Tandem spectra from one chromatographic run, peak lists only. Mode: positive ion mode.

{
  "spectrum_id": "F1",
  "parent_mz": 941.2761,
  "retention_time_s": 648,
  "peaks": [[237.0627, 511], [299.0500, 382], [355.0602, 1000], [356.0602, 449], [357.0598, 327], [359.0193, 331], [371.0937, 342], [372.0945, 200], [429.0812, 344], [430.0846, 191]]
}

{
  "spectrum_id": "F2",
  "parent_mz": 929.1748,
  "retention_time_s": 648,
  "peaks": [[239.0765, 47], [299.0482, 39], [355.0600, 92], [359.0179, 52], [429.0821, 61], [467.0943, 46], [491.0707, 54], [925.3138, 38], [927.2720, 87], [929.1744, 1000]]
}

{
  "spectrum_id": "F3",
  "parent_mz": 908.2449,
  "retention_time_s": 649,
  "peaks": [[223.0458, 285], [284.9970, 153], [299.0497, 410], [355.0605, 1000], [356.0611, 340], [357.0587, 186], [359.0190, 274], [371.0919, 402], [429.0829, 245], [445.1140, 130]]
}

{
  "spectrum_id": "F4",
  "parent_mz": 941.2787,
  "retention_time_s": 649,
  "peaks": [[237.0617, 657], [299.0485, 354], [355.0601, 1000], [356.0617, 414], [357.0593, 259], [359.0191, 385], [371.0937, 418], [372.0931, 197], [429.0825, 410], [430.0847, 207]]
}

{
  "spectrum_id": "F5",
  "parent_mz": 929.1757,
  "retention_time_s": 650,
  "peaks": [[299.0480, 39], [355.0621, 127], [359.0190, 68], [429.0843, 94], [430.0864, 61], [925.2838, 68], [926.2279, 41], [926.2697, 59], [927.2680, 119], [929.1740, 1000]]
}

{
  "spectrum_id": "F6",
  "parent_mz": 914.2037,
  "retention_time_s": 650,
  "peaks": [[223.0463, 383], [299.0499, 432], [301.0469, 368], [355.0603, 1000], [356.0607, 686], [357.0584, 870], [359.0193, 302], [371.0917, 313], [373.0898, 344], [914.1984, 476]]
}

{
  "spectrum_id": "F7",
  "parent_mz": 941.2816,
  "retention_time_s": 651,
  "peaks": [[237.0621, 699], [284.9956, 162], [299.0497, 390], [355.0614, 1000], [356.0621, 406], [357.0598, 313], [359.0207, 314], [371.0934, 268], [429.0835, 376], [430.0840, 169]]
}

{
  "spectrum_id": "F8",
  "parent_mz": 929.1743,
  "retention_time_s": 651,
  "peaks": [[225.0257, 80], [239.0759, 88], [341.0066, 81], [355.0600, 181], [549.0238, 64], [925.2532, 111], [925.3196, 88], [926.2661, 126], [927.2752, 237], [929.1716, 1000]]
}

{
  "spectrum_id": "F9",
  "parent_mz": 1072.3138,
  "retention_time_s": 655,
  "peaks": [[284.9962, 118], [299.0498, 316], [355.0601, 1000], [356.0614, 270], [357.0571, 220], [359.0181, 370], [371.0928, 481], [372.0931, 223], [429.0832, 295], [445.1148, 174]]
}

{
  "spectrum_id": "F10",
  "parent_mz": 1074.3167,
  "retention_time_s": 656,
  "peaks": [[223.0447, 137], [299.0491, 271], [355.0607, 1000], [356.0620, 349], [357.0576, 194], [359.0185, 287], [371.0922, 514], [373.0899, 147], [429.0822, 380], [445.1129, 215]]
}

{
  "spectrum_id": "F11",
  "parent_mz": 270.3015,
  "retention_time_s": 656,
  "peaks": [[97.0685, 46], [184.1861, 48], [186.1996, 292], [226.2360, 127], [227.2381, 61], [268.2477, 49], [270.3008, 1000]]
}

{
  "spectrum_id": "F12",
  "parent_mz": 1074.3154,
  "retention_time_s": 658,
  "peaks": [[299.0490, 298], [355.0604, 1000], [356.0622, 293], [359.0200, 253], [371.0923, 445], [373.0874, 120], [429.0820, 304], [430.0810, 168], [431.0827, 114], [445.1168, 212]]
}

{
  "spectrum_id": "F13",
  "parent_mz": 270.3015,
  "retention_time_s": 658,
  "peaks": [[97.0685, 42], [114.0966, 62], [148.0663, 36], [184.1850, 67], [186.2000, 370], [187.2071, 38], [226.2345, 265], [254.2325, 44], [270.2998, 1000]]
}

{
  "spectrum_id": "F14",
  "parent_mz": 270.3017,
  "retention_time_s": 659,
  "peaks": [[83.0527, 82], [186.2021, 155], [226.2349, 196], [227.2372, 41], [268.2491, 65], [270.3019, 1000]]
}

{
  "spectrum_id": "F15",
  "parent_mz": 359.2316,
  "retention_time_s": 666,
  "peaks": [[226.9352, 55], [359.2295, 1000]]
}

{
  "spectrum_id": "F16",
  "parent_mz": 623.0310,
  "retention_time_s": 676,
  "peaks": [[289.9315, 125], [393.9628, 240], [413.9667, 185], [415.9583, 105], [455.9795, 148], [475.9895, 142], [477.9856, 333], [540.0049, 1000], [558.0117, 274], [623.0316, 856]]
}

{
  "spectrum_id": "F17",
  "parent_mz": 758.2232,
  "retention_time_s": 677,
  "peaks": [[149.0195, 296], [167.0320, 245], [239.0772, 411], [281.0372, 393], [299.0489, 1000], [300.0493, 343], [355.0583, 357], [359.0187, 568], [415.0293, 362], [429.0830, 422]]
}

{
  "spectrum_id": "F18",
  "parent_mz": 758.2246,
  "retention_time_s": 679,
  "peaks": [[167.0328, 258], [225.0250, 262], [239.0784, 408], [281.0379, 431], [299.0496, 1000], [355.0609, 403], [359.0200, 473], [415.0320, 304], [429.0837, 274], [503.1038, 255]]
}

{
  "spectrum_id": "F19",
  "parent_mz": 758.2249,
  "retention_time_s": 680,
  "peaks": [[167.0324, 270], [225.0246, 244], [239.0790, 333], [281.0382, 347], [299.0495, 1000], [300.0502, 284], [355.0607, 392], [359.0197, 604], [415.0304, 325], [429.0824, 310]]
}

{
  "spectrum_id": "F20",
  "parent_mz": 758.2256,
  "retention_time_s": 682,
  "peaks": [[149.0197, 271], [239.0785, 348], [281.0370, 396], [299.0492, 1000], [300.0499, 269], [355.0605, 371], [359.0191, 554], [415.0302, 321], [429.0827, 312], [503.1038, 260]]
}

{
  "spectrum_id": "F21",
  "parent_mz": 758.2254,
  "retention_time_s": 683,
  "peaks": [[167.0329, 239], [239.0787, 301], [281.0379, 398], [299.0492, 1000], [300.0499, 236], [355.0604, 343], [359.0192, 509], [415.0304, 353], [429.0823, 297], [503.1046, 238]]
}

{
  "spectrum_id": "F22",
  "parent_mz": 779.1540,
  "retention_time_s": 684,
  "peaks": [[158.9396, 77], [223.0426, 49], [355.0626, 107], [776.5984, 70], [777.6046, 55], [779.1559, 1000]]
}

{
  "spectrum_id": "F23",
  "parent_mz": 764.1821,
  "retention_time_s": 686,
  "peaks": [[149.0204, 275], [239.0774, 287], [283.0356, 321], [299.0496, 519], [300.0495, 548], [301.0477, 660], [357.0608, 362], [360.0181, 306], [361.0171, 352], [764.1807, 1000]]
}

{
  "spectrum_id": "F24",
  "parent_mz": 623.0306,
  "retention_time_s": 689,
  "peaks": [[393.9621, 212], [413.9678, 160], [455.9836, 344], [475.9913, 219], [477.9871, 297], [540.0056, 1000], [541.0058, 192], [558.0143, 304], [621.4263, 158], [623.0316, 888]]
}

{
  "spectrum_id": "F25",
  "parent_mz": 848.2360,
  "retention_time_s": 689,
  "peaks": [[163.0355, 109], [237.0626, 1000], [238.0620, 240], [239.0745, 120], [281.0376, 114], [299.0494, 345], [355.0594, 492], [356.0600, 192], [357.0594, 113], [429.0845, 137]]
}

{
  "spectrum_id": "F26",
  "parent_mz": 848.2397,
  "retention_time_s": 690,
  "peaks": [[237.0617, 1000], [238.0628, 193], [239.0753, 113], [281.0374, 113], [299.0500, 247], [311.0866, 133], [355.0597, 563], [356.0601, 218], [359.0180, 122], [415.0280, 108]]
}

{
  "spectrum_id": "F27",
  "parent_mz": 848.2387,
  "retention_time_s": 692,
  "peaks": [[237.0625, 1000], [238.0628, 173], [239.0670, 109], [299.0472, 229], [355.0604, 466], [356.0601, 127], [357.0594, 101], [359.0193, 105], [415.0297, 68], [429.0804, 88]]
}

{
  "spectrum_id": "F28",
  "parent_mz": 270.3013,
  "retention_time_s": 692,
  "peaks": [[69.0323, 49], [134.9775, 87], [186.2021, 369], [226.2361, 160], [227.2383, 55], [268.2519, 65], [270.2994, 1000]]
}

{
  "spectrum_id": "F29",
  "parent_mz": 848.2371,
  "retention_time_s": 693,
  "peaks": [[181.0489, 55], [237.0624, 1000], [238.0624, 153], [239.0625, 127], [281.0381, 103], [299.0495, 141], [355.0601, 323], [356.0610, 132], [359.0197, 78], [429.0843, 61]]
}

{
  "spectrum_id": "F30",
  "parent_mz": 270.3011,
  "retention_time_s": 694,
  "peaks": [[134.9784, 46], [186.1995, 365], [187.2025, 72], [226.2003, 48], [226.2364, 342], [227.2403, 59], [231.1065, 54], [270.3008, 1000]]
}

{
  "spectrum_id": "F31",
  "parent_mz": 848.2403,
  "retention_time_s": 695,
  "peaks": [[149.0206, 46], [221.0668, 62], [237.0621, 1000], [238.0635, 244], [239.0623, 92], [281.0415, 49], [299.0483, 165], [355.0598, 260], [356.0606, 60], [359.0207, 48]]
}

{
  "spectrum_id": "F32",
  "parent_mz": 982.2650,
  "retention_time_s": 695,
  "peaks": [[223.0444, 200], [299.0493, 341], [355.0606, 1000], [356.0613, 239], [357.0563, 159], [359.0206, 279], [371.0934, 411], [372.0946, 144], [429.0847, 256], [445.1167, 177]]
}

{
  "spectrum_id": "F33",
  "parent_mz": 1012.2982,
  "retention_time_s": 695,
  "peaks": [[237.0648, 373], [299.0512, 308], [355.0612, 1000], [356.0588, 292], [359.0199, 544], [371.0914, 365], [372.0949, 248], [429.0819, 408], [467.0992, 229], [565.0752, 256]]
}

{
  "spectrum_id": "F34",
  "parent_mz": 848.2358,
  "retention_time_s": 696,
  "peaks": [[181.0506, 54], [237.0625, 1000], [238.0636, 149], [239.0624, 143], [299.0495, 75], [311.0878, 46], [355.0606, 200], [356.0626, 84], [357.0584, 47], [359.0214, 75]]
}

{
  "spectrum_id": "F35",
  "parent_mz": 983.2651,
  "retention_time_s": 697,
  "peaks": [[223.0460, 208], [299.0491, 354], [355.0607, 1000], [356.0616, 388], [357.0581, 200], [359.0194, 381], [371.0928, 587], [372.0935, 185], [429.0834, 323], [445.1127, 195]]
}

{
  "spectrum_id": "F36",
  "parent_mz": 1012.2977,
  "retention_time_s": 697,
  "peaks": [[237.0627, 492], [355.0607, 1000], [356.0642, 260], [357.0590, 241], [359.0204, 238], [371.0923, 372], [429.0810, 459], [430.0829, 261], [467.1030, 254], [541.1245, 242]]
}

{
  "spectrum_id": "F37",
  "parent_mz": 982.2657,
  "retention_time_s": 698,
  "peaks": [[223.0450, 203], [299.0494, 345], [355.0606, 1000], [356.0616, 316], [359.0187, 312], [371.0924, 519], [372.0950, 181], [429.0837, 301], [430.0843, 178], [445.1158, 200]]
}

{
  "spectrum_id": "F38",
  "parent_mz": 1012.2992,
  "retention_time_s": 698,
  "peaks": [[237.0638, 548], [299.0493, 221], [355.0601, 1000], [356.0616, 383], [359.0204, 191], [371.0947, 495], [429.0826, 505], [430.0844, 270], [445.1145, 261], [565.0750, 235]]
}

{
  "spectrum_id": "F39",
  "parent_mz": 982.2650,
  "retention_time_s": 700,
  "peaks": [[223.0449, 199], [284.9973, 168], [299.0494, 379], [355.0608, 1000], [356.0622, 323], [357.0601, 245], [359.0200, 340], [371.0929, 521], [372.0948, 182], [429.0814, 297]]
}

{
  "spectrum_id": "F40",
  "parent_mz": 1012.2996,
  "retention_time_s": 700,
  "peaks": [[237.0624, 636], [299.0492, 356], [355.0603, 1000], [356.0615, 342], [359.0205, 409], [371.0913, 404], [372.0927, 181], [373.0874, 190], [429.0811, 314], [565.0798, 261]]
}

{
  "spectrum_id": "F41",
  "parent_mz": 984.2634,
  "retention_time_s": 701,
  "peaks": [[223.0464, 196], [299.0494, 296], [355.0610, 1000], [356.0604, 352], [357.0590, 218], [359.0202, 221], [371.0924, 534], [372.0932, 164], [429.0821, 242], [445.1146, 141]]
}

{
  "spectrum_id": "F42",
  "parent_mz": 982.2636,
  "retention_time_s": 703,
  "peaks": [[223.0440, 176], [299.0482, 401], [355.0595, 1000], [356.0601, 274], [357.0577, 216], [359.0183, 180], [371.0940, 403], [372.0948, 215], [429.0814, 331], [445.1152, 162]]
}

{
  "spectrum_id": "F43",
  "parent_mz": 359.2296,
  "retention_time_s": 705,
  "peaks": [[90.9449, 159], [158.9394, 161], [226.9293, 54], [331.1711, 49], [357.2028, 77], [359.2309, 1000]]
}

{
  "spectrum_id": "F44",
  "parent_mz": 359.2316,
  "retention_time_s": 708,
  "peaks": [[90.9426, 147], [226.9302, 42], [357.0089, 44], [359.2307, 1000]]
}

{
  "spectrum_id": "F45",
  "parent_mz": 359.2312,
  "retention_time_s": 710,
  "peaks": [[177.0672, 49], [222.9574, 64], [311.1755, 47], [357.1908, 60], [359.2315, 1000]]
}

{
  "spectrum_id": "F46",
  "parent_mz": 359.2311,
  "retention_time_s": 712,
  "peaks": [[90.9447, 104], [158.9384, 50], [222.9560, 68], [357.1962, 101], [359.2290, 1000]]
}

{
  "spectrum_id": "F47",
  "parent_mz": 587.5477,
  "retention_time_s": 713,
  "peaks": [[519.2566, 49], [587.5499, 1000]]
}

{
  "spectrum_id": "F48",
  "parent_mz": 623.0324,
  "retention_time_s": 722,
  "peaks": [[373.9535, 89], [393.9661, 101], [415.9663, 91], [455.9925, 114], [475.9856, 98], [477.9863, 265], [540.0028, 844], [541.0078, 138], [558.0134, 231], [623.0329, 1000]]
}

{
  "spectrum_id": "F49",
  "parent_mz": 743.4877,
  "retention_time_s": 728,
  "peaks": [[176.9713, 32], [194.9826, 1000], [446.2205, 36], [549.4891, 172], [550.4865, 64], [571.4679, 69], [572.4756, 25], [607.4276, 32], [676.4909, 30], [743.4881, 200]]
}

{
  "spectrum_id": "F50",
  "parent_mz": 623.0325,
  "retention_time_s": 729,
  "peaks": [[331.9434, 109], [393.9629, 196], [413.9718, 132], [415.9671, 116], [455.9831, 173], [475.9922, 198], [477.9862, 294], [540.0033, 837], [558.0134, 299], [623.0308, 1000]]
}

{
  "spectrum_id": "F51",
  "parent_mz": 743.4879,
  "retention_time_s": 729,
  "peaks": [[176.9694, 25], [194.9822, 1000], [195.9855, 42], [549.4842, 127], [550.4936, 76], [571.4650, 60], [572.4661, 28], [607.4368, 20], [740.4546, 25], [743.4904, 184]]
}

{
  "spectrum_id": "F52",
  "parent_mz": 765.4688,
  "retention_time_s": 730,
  "peaks": [[176.9708, 47], [184.0520, 454], [185.0555, 42], [194.9818, 137], [198.9538, 504], [216.9642, 52], [549.4890, 28], [702.4716, 58], [762.5320, 43], [765.4683, 1000]]
}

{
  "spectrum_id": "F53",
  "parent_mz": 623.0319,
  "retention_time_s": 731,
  "peaks": [[331.9428, 74], [393.9629, 179], [413.9698, 154], [415.9645, 116], [455.9835, 148], [475.9859, 136], [477.9842, 300], [540.0029, 856], [558.0173, 265], [623.0312, 1000]]
}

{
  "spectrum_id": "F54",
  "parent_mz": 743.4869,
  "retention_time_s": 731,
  "peaks": [[176.9702, 29], [184.0513, 72], [194.9820, 1000], [200.9319, 42], [336.9160, 43], [549.4875, 121], [550.4888, 98], [571.4669, 48], [607.4349, 45], [743.4885, 204]]
}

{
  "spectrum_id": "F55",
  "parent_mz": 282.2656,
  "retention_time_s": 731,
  "peaks": [[95.0521, 67], [97.0686, 82], [109.0700, 72], [111.0868, 58], [238.2369, 62], [239.2346, 54], [240.2516, 1000], [241.2541, 156], [280.0800, 67], [282.2672, 329]]
}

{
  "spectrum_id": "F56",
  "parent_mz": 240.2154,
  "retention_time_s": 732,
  "peaks": [[69.0328, 106], [83.0517, 106], [97.0688, 54], [114.0968, 84], [125.0427, 61], [128.1173, 55], [196.1849, 85], [198.2025, 1000], [199.2031, 152], [240.2149, 86]]
}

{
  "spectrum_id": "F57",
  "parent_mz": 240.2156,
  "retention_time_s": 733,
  "peaks": [[69.0331, 110], [83.0519, 94], [86.0616, 64], [97.0692, 67], [111.0855, 65], [114.0956, 100], [123.0894, 116], [198.2017, 1000], [199.2022, 110], [240.2193, 77]]
}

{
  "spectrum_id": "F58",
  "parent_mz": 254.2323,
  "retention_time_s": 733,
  "peaks": [[69.0329, 61], [83.0510, 48], [95.0532, 81], [114.0971, 91], [123.0867, 57], [128.1149, 90], [210.2026, 59], [212.2176, 1000], [213.2226, 222], [254.2312, 109]]
}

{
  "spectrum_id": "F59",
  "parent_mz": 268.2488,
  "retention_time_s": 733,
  "peaks": [[97.0686, 97], [114.0973, 63], [142.1319, 56], [156.1478, 73], [186.1996, 384], [207.1898, 51], [224.2180, 58], [226.2350, 1000], [227.2397, 71], [268.2461, 112]]
}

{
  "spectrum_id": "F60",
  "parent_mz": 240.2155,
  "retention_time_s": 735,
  "peaks": [[83.0512, 44], [95.0538, 42], [100.0792, 95], [108.0144, 40], [142.1349, 43], [174.0457, 33], [198.2010, 1000], [199.2045, 146], [200.0727, 39], [240.2120, 118]]
}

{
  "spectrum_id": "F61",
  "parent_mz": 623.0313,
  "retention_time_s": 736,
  "peaks": [[393.9627, 169], [413.9709, 120], [415.9657, 126], [455.9829, 143], [475.9896, 175], [477.9859, 301], [540.0035, 924], [541.0056, 94], [558.0150, 269], [623.0317, 1000]]
}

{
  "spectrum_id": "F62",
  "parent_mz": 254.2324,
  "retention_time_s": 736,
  "peaks": [[69.0353, 103], [110.9303, 56], [115.9344, 191], [172.0639, 121], [182.0773, 54], [212.2184, 1000], [226.8921, 57], [228.8756, 160], [233.8789, 58], [254.2314, 230]]
}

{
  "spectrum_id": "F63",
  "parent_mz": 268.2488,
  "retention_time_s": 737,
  "peaks": [[69.0332, 104], [95.0540, 88], [97.0693, 193], [111.0871, 114], [186.2006, 410], [202.8738, 120], [226.0931, 123], [226.2340, 1000], [227.2387, 93], [268.2491, 94]]
}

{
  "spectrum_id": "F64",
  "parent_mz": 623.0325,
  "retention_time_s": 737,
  "peaks": [[393.9639, 141], [413.9703, 118], [415.9667, 92], [455.9823, 127], [475.9897, 176], [477.9857, 287], [540.0039, 715], [541.0068, 86], [558.0168, 248], [623.0317, 1000]]
}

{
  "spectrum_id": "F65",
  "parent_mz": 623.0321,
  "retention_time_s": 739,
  "peaks": [[331.9433, 89], [393.9632, 190], [413.9706, 129], [415.9673, 114], [455.9834, 197], [475.9890, 194], [477.9852, 369], [540.0041, 908], [558.0157, 278], [623.0313, 1000]]
}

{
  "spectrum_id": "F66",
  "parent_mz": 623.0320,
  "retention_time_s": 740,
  "peaks": [[331.9437, 108], [393.9637, 195], [413.9706, 132], [415.9660, 134], [455.9814, 161], [475.9892, 182], [477.9855, 309], [540.0038, 852], [558.0154, 294], [623.0318, 1000]]
}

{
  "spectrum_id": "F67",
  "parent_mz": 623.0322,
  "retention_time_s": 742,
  "peaks": [[331.9437, 122], [393.9631, 236], [413.9696, 138], [415.9653, 124], [455.9821, 189], [475.9894, 212], [477.9847, 321], [540.0032, 932], [558.0148, 292], [623.0314, 1000]]
}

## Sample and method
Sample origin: Cyanobacteria
Mass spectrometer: maXis
This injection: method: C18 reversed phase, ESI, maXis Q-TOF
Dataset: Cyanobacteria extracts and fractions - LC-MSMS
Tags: Cyanobacteria
